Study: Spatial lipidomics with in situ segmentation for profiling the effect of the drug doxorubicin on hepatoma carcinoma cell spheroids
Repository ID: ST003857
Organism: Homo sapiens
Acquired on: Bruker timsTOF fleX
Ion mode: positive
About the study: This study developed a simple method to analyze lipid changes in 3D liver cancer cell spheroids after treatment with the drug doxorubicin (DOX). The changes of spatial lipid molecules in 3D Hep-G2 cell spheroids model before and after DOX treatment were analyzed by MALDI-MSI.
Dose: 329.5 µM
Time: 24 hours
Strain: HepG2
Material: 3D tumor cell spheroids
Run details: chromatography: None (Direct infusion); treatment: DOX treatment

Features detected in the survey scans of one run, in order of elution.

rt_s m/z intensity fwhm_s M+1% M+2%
624 754.526 6.9e3 1 50 -
624 808.572 4.7e3 2 - -
624 184.070 2.2e4 1 - -
624 758.560 7.0e3 1 45 -
624 457.014 6.3e3 0 - -
624 273.036 9.9e3 1 19 -
624 786.591 7.8e3 1 - -
626 273.035 1.6e4 0 16 -
626 184.070 1.6e4 0 6 3
626 760.575 9.0e3 0 46 11
626 732.545 7.9e3 0 42 24
626 786.591 6.1e3 0 47 26
626 361.967 4.8e3 0 - -
626 758.559 4.4e3 0 - -
627 527.151 7.8e3 0 17 4
627 501.115 4.5e3 1 23 7
627 395.111 1.1e4 0 12 4
627 203.049 6.2e3 0 - -
627 261.084 4.6e3 0 12 8
628 273.035 1.2e4 1 - -
629 760.575 1.9e4 3 - -
629 786.591 1.3e4 1 46 -
629 758.560 1.1e4 1 45 -
629 733.548 7.4e3 1 - -
629 273.036 1.2e4 1 19 -
629 780.542 5.1e3 2 - -
629 732.544 1.7e4 1 - -
629 395.111 5.1e3 1 - -
630 754.526 1.0e4 1 - -
630 808.573 8.8e3 1 50 -
630 761.579 8.7e3 3 29 -
631 457.014 5.7e3 0 - -
631 273.035 1.1e4 1 16 -
632 782.557 1.4e4 1 54 -
633 273.035 1.1e4 0 15 -
633 457.013 6.9e3 0 - -
633 761.579 5.7e3 2 - -
633 732.544 1.1e4 1 45 -
634 273.035 1.3e4 0 21 -
634 786.590 8.4e3 2 52 -
634 758.559 6.1e3 2 48 -
634 184.070 1.4e4 0 - -
634 760.575 6.4e3 0 47 -
634 732.544 4.7e3 1 50 23
635 273.036 1.6e4 0 18 -
635 361.967 4.5e3 1 39 9
635 395.111 7.6e3 1 17 6
635 527.151 7.5e3 1 19 6
636 395.111 7.5e3 1 15 -
636 527.152 5.2e3 1 - -
636 273.036 1.3e4 0 15 -
637 273.036 1.3e4 0 - -
638 760.575 2.0e4 1 46 13
638 732.544 1.6e4 1 47 19
638 273.035 1.2e4 1 - -
638 758.560 1.2e4 1 43 -
638 786.591 1.1e4 1 56 -
638 808.573 7.7e3 1 45 -
638 783.561 6.2e3 1 74 -
638 780.542 5.0e3 1 48 -
639 808.572 8.1e3 2 47 -
640 760.575 2.0e4 2 43 13
640 782.557 1.6e4 2 46 28
640 732.544 1.6e4 1 42 -
640 754.526 9.8e3 1 46 -
640 786.591 9.6e3 2 47 -
640 758.560 9.0e3 1 52 -
640 780.542 5.6e3 2 51 -
640 382.820 1.6e4 0 - -
640 273.036 1.0e4 1 19 -
640 381.813 9.7e3 0 - -
641 457.014 6.0e3 0 - -
642 706.529 4.9e3 2 43 11
642 758.560 8.6e3 1 48 -
643 273.035 1.6e4 1 16 -
644 395.111 7.0e3 1 - -
644 527.152 6.7e3 1 19 5
644 361.967 6.5e3 2 35 6
645 273.036 1.7e4 2 17 -
645 395.111 7.6e3 1 17 7
645 527.152 4.7e3 1 26 -
645 457.013 6.6e3 0 - -
646 273.036 1.1e4 1 17 -
647 760.575 1.6e4 1 46 13
647 732.544 1.2e4 1 44 23
647 786.591 9.8e3 1 42 28
647 758.560 8.7e3 1 42 -
648 273.035 2.1e4 0 17 -
648 381.813 5.3e3 0 - -
648 382.821 1.0e4 0 - -
648 495.708 4.6e3 1 - -
648 760.575 2.4e4 0 44 13
648 732.544 1.9e4 0 47 21
648 786.590 1.3e4 0 44 -
648 758.560 1.1e4 0 45 -
648 808.572 8.6e3 1 45 -
648 706.529 5.9e3 0 40 10
648 784.571 4.7e3 0 36 -
649 782.557 1.5e4 2 - -
649 732.545 1.4e4 1 45 -
649 754.526 9.2e3 1 37 -
649 758.560 8.0e3 1 - -
649 780.541 5.5e3 1 49 -
649 273.036 1.1e4 0 17 -
650 273.035 7.7e3 0 16 -
650 783.561 7.4e3 2 68 25
650 706.529 4.7e3 1 45 -
652 787.594 4.9e3 1 - -
652 361.967 5.6e3 2 - -
653 395.111 5.4e3 2 - -
653 527.152 6.0e3 1 17 8
654 501.115 4.6e3 1 21 6
654 395.111 7.6e3 1 18 4
654 203.049 4.4e3 1 7 -
654 273.035 1.2e4 0 15 -
655 273.035 1.3e4 0 - -
655 786.590 6.7e3 2 52 -
656 395.111 6.6e3 0 16 -
656 808.573 5.8e3 2 - -
656 457.014 4.8e3 1 - -
656 496.715 2.1e4 0 7 -
656 382.821 1.6e4 0 6 -
656 381.813 8.8e3 0 - -
656 495.708 6.5e3 1 - -
656 360.701 4.6e3 0 - -
656 246.806 4.5e3 0 - -
656 760.575 1.3e4 2 44 13
656 732.544 1.1e4 2 40 21
656 758.560 5.9e3 2 47 -
657 782.557 1.4e4 0 40 25
657 754.526 8.1e3 0 47 -
657 780.541 5.2e3 0 - -
657 761.578 7.8e3 0 - -
658 273.036 1.5e4 0 17 -
658 782.557 1.3e4 2 43 -
659 784.571 4.4e3 2 - -
659 810.587 4.4e3 2 40 -
659 273.035 9.2e3 1 19 -
659 706.529 5.1e3 1 42 10
660 754.526 8.4e3 1 - -
660 780.542 5.4e3 2 - -
660 457.014 6.1e3 0 - -
661 808.573 7.3e3 2 - -
661 760.575 1.8e4 1 42 -
661 786.591 1.3e4 1 50 -
661 758.560 1.1e4 1 51 -
661 273.036 1.9e4 0 15 -
661 732.545 1.5e4 1 39 19
661 273.036 1.7e4 0 17 -
661 361.967 6.5e3 2 34 8
662 395.111 5.7e3 2 12 4
662 527.152 5.1e3 1 20 5
663 381.813 1.8e4 0 - -
663 495.708 1.3e4 0 - -
663 457.014 8.9e3 0 16 -
663 360.701 7.7e3 0 - -
663 246.806 6.7e3 0 - -
663 494.716 4.4e3 0 - -
663 273.036 1.1e4 1 17 -
665 760.575 1.8e4 1 42 12
665 732.545 1.4e4 1 40 21
665 786.591 1.1e4 1 48 23
665 758.560 9.1e3 1 41 -
665 808.573 6.3e3 2 59 -
665 783.561 5.8e3 1 59 -
665 457.014 5.5e3 0 - -
665 184.070 2.3e4 1 - -
665 496.715 1.4e4 0 8 -
665 366.104 1.4e4 1 - -
665 495.707 4.8e3 0 - -
665 395.111 4.5e3 1 - -
665 382.820 1.0e4 0 10 -
665 782.557 9.7e3 1 - -
665 273.035 8.2e3 0 17 3
665 381.813 6.0e3 0 - -
665 754.526 5.8e3 1 58 27
667 273.036 1.5e4 0 13 2
668 395.111 4.4e3 1 - -
668 782.557 1.3e4 2 48 -
668 754.526 8.9e3 2 48 -
668 734.556 4.4e3 1 32 7
669 760.575 2.0e4 1 43 -
669 732.544 2.0e4 1 41 -
669 786.590 1.2e4 1 49 -
669 758.560 1.1e4 1 49 -
669 808.573 7.4e3 2 49 -
669 706.529 5.6e3 2 - -
669 780.541 5.3e3 1 - -
669 273.036 1.7e4 0 15 -
669 361.968 5.1e3 0 38 7
670 273.036 1.5e4 0 15 -
670 366.104 2.3e4 2 - -
671 527.152 6.6e3 1 20 5
672 184.070 1.8e4 0 - -
672 361.967 5.5e3 2 - -
672 273.036 2.3e4 0 15 -
672 527.152 6.2e3 1 - -
672 367.106 5.4e3 1 - -
672 395.111 5.4e3 1 17 -
672 501.115 5.0e3 1 19 -
675 457.013 4.7e3 0 - -
675 496.715 2.4e4 1 - -
675 382.820 1.7e4 1 8 -
675 381.813 9.9e3 1 - -
675 495.708 7.9e3 1 - -
675 246.806 6.3e3 1 - -
675 457.013 4.6e3 0 13 -
675 184.070 2.3e4 1 - -
675 273.036 7.2e3 0 - -
675 786.590 7.8e3 1 - -
675 273.036 6.2e3 0 - -
677 273.036 1.9e4 0 18 3
677 760.575 1.8e4 2 45 -
677 732.544 1.4e4 1 42 -
677 782.557 1.3e4 2 47 29
677 758.560 7.0e3 1 48 -
677 754.526 6.8e3 1 44 -
677 808.573 6.5e3 1 45 -
677 395.111 4.7e3 1 12 -
677 496.715 1.7e4 0 - -
677 382.821 1.1e4 0 - -
677 381.813 5.9e3 0 - -
677 495.708 5.2e3 0 - -
677 706.529 4.7e3 0 46 11
677 754.526 6.4e3 1 - -
678 273.036 2.4e4 0 18 -
678 361.967 5.4e3 1 - -
678 808.572 6.4e3 1 52 -
678 732.544 1.3e4 1 50 22
678 786.590 1.3e4 1 46 -
678 758.560 9.2e3 1 47 -
678 706.529 4.6e3 1 - -
678 760.575 1.7e4 1 42 -
679 367.106 5.1e3 2 - -
680 527.152 7.8e3 1 17 5
680 395.111 5.1e3 2 - -
680 732.545 1.2e4 1 - -
680 245.041 4.7e3 0 - -
681 361.967 9.0e3 0 38 7
681 433.233 4.8e3 1 37 -
681 501.115 4.7e3 1 23 6
681 395.111 8.2e3 1 - -
681 457.014 1.1e4 0 14 -
681 527.152 5.0e3 1 19 -
683 496.716 1.9e4 0 - -
683 382.821 1.8e4 0 - -
683 381.813 1.0e4 0 - -
683 495.708 6.6e3 0 - -
683 360.701 4.9e3 0 - -
683 457.014 4.8e3 0 - -
684 457.013 5.6e3 1 - -
684 382.821 1.3e4 1 - -
685 760.576 2.2e4 1 46 13
685 732.544 1.6e4 1 49 29
685 786.591 9.5e3 1 46 -
685 758.560 8.8e3 1 48 -
685 706.529 5.8e3 1 39 12
685 782.558 1.3e4 1 47 -
685 808.573 5.9e3 1 50 -
685 361.967 4.5e3 1 - -
685 395.111 4.8e3 1 - -
685 496.715 1.4e4 0 - -
685 382.821 1.3e4 0 - -
685 381.813 7.3e3 0 - -
685 495.708 5.1e3 0 - -
686 273.036 2.2e4 0 17 -
686 382.821 1.6e4 0 - -
686 496.716 1.4e4 0 - -
686 381.813 9.9e3 0 - -
686 457.014 5.6e3 0 - -
686 495.708 5.0e3 0 - -
686 754.526 6.8e3 1 48 -
687 184.070 2.5e4 1 - -
687 395.111 5.4e3 1 - -
687 273.036 9.1e3 1 17 -
687 760.575 1.9e4 1 49 14
687 273.036 1.6e4 0 17 -
687 732.545 1.4e4 0 46 24
687 786.591 1.4e4 0 45 21
687 758.560 9.7e3 1 49 -
687 361.967 5.2e3 0 40 -
687 706.529 4.6e3 0 44 13
687 808.573 6.2e3 1 48 -
688 184.070 2.5e4 0 7 -
688 382.821 9.1e3 1 - -
688 381.813 5.5e3 1 - -
688 395.111 6.0e3 1 - -
689 527.152 4.5e3 2 22 5
690 247.085 4.4e3 0 20 -
690 361.967 9.7e3 1 36 7
690 357.973 5.8e3 0 25 16
690 395.111 6.3e3 1 - -
691 786.591 6.8e3 1 50 -
691 273.036 6.2e3 0 19 -
692 758.560 5.6e3 1 - -
692 808.573 5.3e3 1 - -
693 184.070 1.8e4 0 7 -
693 273.036 1.2e4 0 16 -
693 382.820 7.8e3 0 - -
693 496.715 6.9e3 0 - -
693 381.813 4.9e3 0 - -
693 732.544 1.2e4 0 48 -
693 754.526 7.7e3 1 42 -
693 758.560 7.0e3 1 - -
693 780.542 4.3e3 1 - -
694 760.575 1.8e4 1 44 16
694 782.558 1.4e4 1 49 29
694 808.573 6.7e3 1 - -
694 273.036 2.4e4 0 15 3
694 361.968 4.8e3 1 39 -
696 273.036 7.1e3 1 19 -
696 457.014 4.6e3 0 - -
696 395.111 4.5e3 1 - -
696 184.070 2.2e4 1 - -
696 786.591 1.0e4 1 45 22
696 732.545 9.9e3 1 48 25
696 758.560 7.0e3 1 51 -
696 273.036 1.1e4 0 16 -
696 761.579 5.9e3 1 27 -
697 395.111 8.7e3 1 14 3
697 527.152 5.3e3 1 24 5
697 382.820 2.6e4 0 8 -
697 381.813 1.6e4 0 - -
697 495.707 1.0e4 0 - -
697 360.701 9.2e3 0 - -
697 246.806 7.9e3 0 - -
697 457.014 6.9e3 0 17 -
697 364.810 4.6e3 0 - -
697 361.967 6.0e3 1 - -
699 760.575 1.3e4 0 - -
699 732.544 1.0e4 1 44 -
699 361.968 9.5e3 0 33 7
699 786.591 6.8e3 0 49 -
699 758.560 6.3e3 0 42 -
699 433.233 4.6e3 0 28 -
699 457.013 5.7e3 0 17 -
699 395.111 5.2e3 1 - -
699 357.973 4.7e3 0 30 -
700 273.036 1.4e4 1 15 2
701 782.557 1.1e4 1 - -
701 786.591 8.1e3 0 48 -
701 758.559 7.0e3 0 - -
701 808.573 6.1e3 1 47 -
701 382.821 9.6e3 1 - -
702 381.813 1.8e4 0 - -
702 495.708 1.1e4 0 - -
702 457.013 6.9e3 0 13 -
702 364.811 5.6e3 0 - -
702 273.036 1.4e4 1 18 3
703 754.526 6.4e3 2 - -
703 783.562 6.0e3 0 59 24
703 760.575 1.6e4 0 47 13
703 732.544 1.1e4 1 47 27
703 184.070 2.1e4 0 - -
703 782.558 1.2e4 0 40 22
703 754.526 5.7e3 2 - -
703 395.111 4.9e3 0 - -
705 395.111 4.6e3 1 - -
705 786.591 1.1e4 1 - -
705 732.545 1.0e4 1 - -
705 273.036 8.7e3 1 17 -
705 758.560 7.4e3 1 - -
705 808.573 5.8e3 2 49 -
705 760.575 1.5e4 1 41 14
705 787.595 4.6e3 1 - -
705 733.548 4.4e3 1 63 23
706 395.111 7.5e3 1 13 4
706 203.050 4.5e3 1 9 -
706 527.152 5.1e3 1 20 5
706 261.084 4.4e3 1 11 7
706 457.014 6.9e3 1 - -
707 273.036 1.8e4 1 15 -
707 361.967 5.6e3 1 - -
707 273.036 2.3e4 1 16 -
707 361.967 6.4e3 1 - -
708 395.111 5.7e3 1 17 4
710 786.590 7.6e3 1 54 -
710 758.560 6.8e3 0 50 -
710 496.715 2.2e4 0 7 -
710 382.821 2.0e4 0 7 -
710 381.813 1.2e4 0 - -
710 495.708 7.5e3 0 - -
710 457.014 7.4e3 0 12 -
710 364.810 4.6e3 0 9 -
711 782.557 1.1e4 1 45 28
711 808.573 5.6e3 1 47 -
711 754.526 5.1e3 2 45 -
711 382.820 1.4e4 0 - -
711 273.036 1.3e4 1 18 4
711 496.715 1.3e4 0 - -
711 381.813 8.9e3 0 - -
711 495.708 4.9e3 0 - -
711 732.544 1.1e4 1 45 -
711 760.575 1.5e4 1 46 12
713 782.558 1.1e4 2 - -
713 783.560 4.6e3 2 55 -
714 808.573 7.4e3 1 49 -
714 754.526 5.6e3 2 - -
714 780.542 4.9e3 1 39 -
714 786.591 1.2e4 1 45 -
